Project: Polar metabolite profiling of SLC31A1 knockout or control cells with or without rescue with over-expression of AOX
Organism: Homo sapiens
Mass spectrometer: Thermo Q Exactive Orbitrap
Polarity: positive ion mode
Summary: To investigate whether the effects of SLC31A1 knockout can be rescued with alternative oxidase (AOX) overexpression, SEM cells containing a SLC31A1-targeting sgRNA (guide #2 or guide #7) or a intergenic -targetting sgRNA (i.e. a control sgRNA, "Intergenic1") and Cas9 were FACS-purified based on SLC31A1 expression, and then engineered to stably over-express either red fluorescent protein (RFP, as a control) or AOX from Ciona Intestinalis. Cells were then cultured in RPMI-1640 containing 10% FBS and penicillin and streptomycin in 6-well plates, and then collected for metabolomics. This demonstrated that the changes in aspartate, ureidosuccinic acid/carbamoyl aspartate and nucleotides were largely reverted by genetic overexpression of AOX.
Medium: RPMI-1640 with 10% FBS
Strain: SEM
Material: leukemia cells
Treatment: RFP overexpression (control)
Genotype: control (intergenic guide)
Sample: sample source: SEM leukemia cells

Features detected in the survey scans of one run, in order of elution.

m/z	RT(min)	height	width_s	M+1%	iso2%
157.072	6.16	6.8e4	22	-	-
452.321	6.16	6.7e4	90	-	-
268.104	6.16	4.7e4	49	-	-
341.097	6.16	3.8e4	27	-	-
127.050	6.16	2.6e4	13	-	-
197.045	6.18	3.0e4	15	-	-
276.090	6.18	3.0e4	12	-	-
818.925	6.21	3.7e4	49	-	-
251.047	6.21	3.2e4	9	-	-
209.154	6.21	3.0e4	33	-	-
233.085	6.23	6.3e4	41	-	-
120.101	6.23	3.3e4	16	-	-
236.113	6.23	3.1e4	31	-	-
178.050	6.23	3.0e4	22	-	-
335.106	6.23	2.6e4	10	-	-
681.476	6.23	2.6e4	21	-	-
230.102	6.26	2.8e4	15	-	-
346.978	6.26	2.6e4	22	-	-
135.102	6.26	2.5e4	31	-	-
250.988	6.28	3.6e4	34	-	-
149.117	6.28	2.6e4	12	-	-
182.067	6.31	1.8e5	18	-	-
259.081	6.31	3.6e4	22	-	-
413.976	6.31	3.4e4	25	-	-
352.014	6.33	7.1e4	36	-	-
114.066	6.33	4.5e4	40	-	-
215.074	6.33	4.4e4	31	-	-
184.006	6.33	3.3e4	34	-	-
142.086	6.33	2.9e4	16	-	-
187.096	6.33	2.4e4	21	-	-
364.988	6.36	1.8e5	37	-	-
118.123	6.36	4.5e4	28	-	-
373.279	6.36	3.0e4	12	-	-
870.939	6.36	2.9e4	21	-	-
398.976	6.38	5.4e4	21	-	-
156.029	6.38	2.8e4	25	-	-
193.159	6.38	2.8e4	18	-	-
178.123	6.41	2.3e5	40	-	-
162.112	6.41	7.0e4	43	-	-
146.045	6.43	8.1e4	27	-	-
353.005	6.43	4.3e4	44	-	-
201.051	6.43	2.5e4	13	-	-
102.128	6.46	2.6e5	36	-	-
152.057	6.46	1.1e5	18	-	-
350.002	6.46	5.3e4	33	-	-
204.134	6.46	4.3e4	18	-	-
336.022	6.46	3.8e4	25	-	-
382.999	6.46	3.1e4	12	-	-
871.935	6.46	2.8e4	13	-	-
168.011	6.48	3.5e5	67	9	-
90.091	6.48	1.9e5	16	-	-
188.128	6.51	1.4e5	27	-	-
335.015	6.51	5.9e4	55	-	-
175.110	6.51	5.2e4	22	-	-
90.547	6.51	4.4e4	28	-	-
173.165	6.51	4.1e4	19	-	-
461.972	6.51	3.5e4	16	-	-
502.004	6.51	3.2e4	34	-	-
236.149	6.51	3.1e4	19	-	-
247.129	6.53	8.6e4	15	-	-
286.104	6.53	7.0e4	18	-	-
150.076	6.53	5.5e4	30	-	-
367.004	6.56	5.8e4	28	-	-
419.963	6.58	2.2e5	62	-	-
161.165	6.61	2.5e5	21	-	-
120.061	6.61	9.5e4	12	-	-
182.045	6.61	3.9e4	16	-	-
73.065	6.61	2.6e4	19	-	-
816.927	6.63	3.5e5	56	-	-
202.119	6.63	2.5e5	36	9	-
145.066	6.63	4.8e4	13	-	-
679.972	6.63	3.4e4	12	-	-
218.066	6.63	3.3e4	25	-	-
115.123	6.63	3.3e4	19	-	-
120.056	6.63	3.2e4	24	-	-
103.955	6.63	3.0e4	30	-	-
157.061	6.63	2.6e4	18	-	-
142.086	6.63	2.5e4	12	-	-
561.072	6.63	2.5e4	18	-	-
420.955	6.66	1.3e5	30	-	-
436.930	6.66	5.5e4	22	-	-
197.056	6.66	4.8e4	71	-	-
198.055	6.66	3.4e4	12	-	-
722.505	6.66	2.7e4	33	-	-
287.123	6.66	2.7e4	13	-	-
518.034	6.66	2.7e4	16	-	-
501.002	6.68	8.4e4	55	-	-
557.991	6.68	6.8e4	15	-	-
90.547	6.68	6.4e4	15	-	-
120.102	6.68	3.9e4	6	-	-
133.069	6.68	3.0e4	34	-	-
207.124	6.68	2.9e4	22	-	-
459.974	6.71	1.2e5	43	38	-
146.062	6.71	1.2e5	16	-	-
130.086	6.71	1.1e5	43	-	-
817.929	6.71	1.1e5	48	-	-
602.000	6.71	7.0e4	21	46	-
128.051	6.71	4.9e4	12	-	-
524.023	6.71	4.7e4	10	-	-
208.075	6.71	3.5e4	22	-	-
418.947	6.71	2.9e4	24	-	-
180.032	6.71	2.5e4	15	-	-
434.934	6.73	3.1e5	45	16	-
120.061	6.73	1.2e5	25	-	-
157.133	6.73	1.2e5	19	-	-
148.097	6.73	1.2e5	36	-	-
263.069	6.73	1.0e5	9	-	-
830.903	6.73	6.2e4	27	-	-
120.030	6.73	5.6e4	21	-	-
129.102	6.75	3.4e5	55	-	-
836.906	6.75	3.2e5	13	38	25
247.109	6.75	2.3e5	10	-	-
120.069	6.75	1.2e5	19	-	-
513.085	6.75	1.0e5	24	-	-
852.881	6.75	9.9e4	15	-	-
224.039	6.75	8.2e4	13	-	-
440.942	6.75	7.0e4	18	-	-
181.028	6.75	6.6e4	25	-	-
246.113	6.75	5.2e4	7	-	-
546.006	6.75	4.3e4	9	-	-
206.077	6.78	2.4e5	30	-	-
120.070	6.78	1.5e5	24	-	-
183.061	6.78	1.1e5	33	-	-
167.048	6.78	8.5e4	33	-	-
349.140	6.78	8.3e4	12	-	-
120.062	6.80	1.1e5	19	-	-
85.028	6.80	1.1e5	21	-	-
367.003	6.80	1.0e5	18	-	-
479.186	6.80	8.6e4	18	-	-
413.140	6.80	8.3e4	18	-	-
294.118	6.80	7.6e4	13	-	-
295.053	6.80	7.3e4	9	-	-
124.023	6.80	5.8e4	40	-	-
227.103	6.80	5.7e4	15	-	-
120.100	6.80	5.2e4	22	-	-
248.093	6.83	2.8e5	7	-	-
436.141	6.83	2.8e5	13	-	-
124.063	6.83	2.4e5	16	-	-
103.039	6.83	2.3e5	24	-	-
317.085	6.83	2.1e5	16	-	-
188.092	6.83	2.0e5	21	-	-
195.077	6.83	1.8e5	16	-	-
277.055	6.83	1.6e5	16	-	-
287.087	6.83	1.4e5	18	-	-
361.123	6.83	1.4e5	18	-	-
559.995	6.83	1.4e5	10	-	-
386.118	6.83	1.4e5	15	-	-
310.112	6.83	1.1e5	15	-	-
258.108	6.83	1.1e5	12	-	-
412.144	6.83	1.0e5	28	-	-
266.104	6.83	9.4e4	6	-	-
299.075	6.83	9.0e4	16	-	-
653.101	6.83	8.2e4	10	-	-
277.091	6.83	7.8e4	30	-	-
350.124	6.83	7.8e4	6	-	-
293.086	6.83	7.0e4	24	-	-
240.086	6.83	6.4e4	15	-	-
601.333	6.83	6.4e4	7	-	-
721.501	6.83	6.1e4	122	-	-
168.069	6.83	5.9e4	76	-	-
246.097	6.83	5.7e4	16	-	-
129.066	6.83	5.5e4	24	-	-
272.087	6.83	5.3e4	18	-	-
241.045	6.83	4.7e4	10	-	-
284.112	6.83	4.5e4	10	-	-
206.102	6.83	4.5e4	12	-	-
168.077	6.83	4.2e4	13	-	-
630.045	6.83	3.9e4	13	-	-
358.123	6.85	3.8e5	15	19	-
219.097	6.85	3.4e5	16	-	-
192.050	6.85	2.9e5	18	-	-
190.107	6.85	2.9e5	72	-	-
182.048	6.85	2.5e5	10	-	-
325.063	6.85	2.4e5	13	-	-
433.107	6.85	2.2e5	18	24	-
401.069	6.85	1.9e5	15	-	-
305.097	6.85	1.9e5	15	-	-
194.048	6.85	1.5e5	19	-	-
315.070	6.85	1.3e5	21	-	-
385.086	6.85	1.2e5	16	-	-
306.118	6.85	1.2e5	9	-	-
258.072	6.85	1.2e5	16	-	-
227.066	6.85	1.2e5	16	-	-
158.045	6.85	1.1e5	15	-	-
276.107	6.85	1.1e5	18	-	-
304.102	6.85	9.9e4	16	-	-
379.085	6.85	9.0e4	15	-	-
413.081	6.85	9.0e4	12	-	-
454.054	6.85	8.8e4	12	-	-
289.102	6.85	8.7e4	19	-	-
441.062	6.85	8.7e4	19	-	-
271.092	6.85	8.2e4	12	-	-
214.032	6.85	8.0e4	18	-	-
317.097	6.85	7.9e4	7	-	-
164.092	6.85	7.8e4	15	-	-
279.058	6.85	6.2e4	24	-	-
287.075	6.85	6.2e4	22	-	-
341.096	6.85	6.1e4	28	-	-
159.113	6.85	5.8e4	25	-	-
512.160	6.85	5.8e4	9	-	-
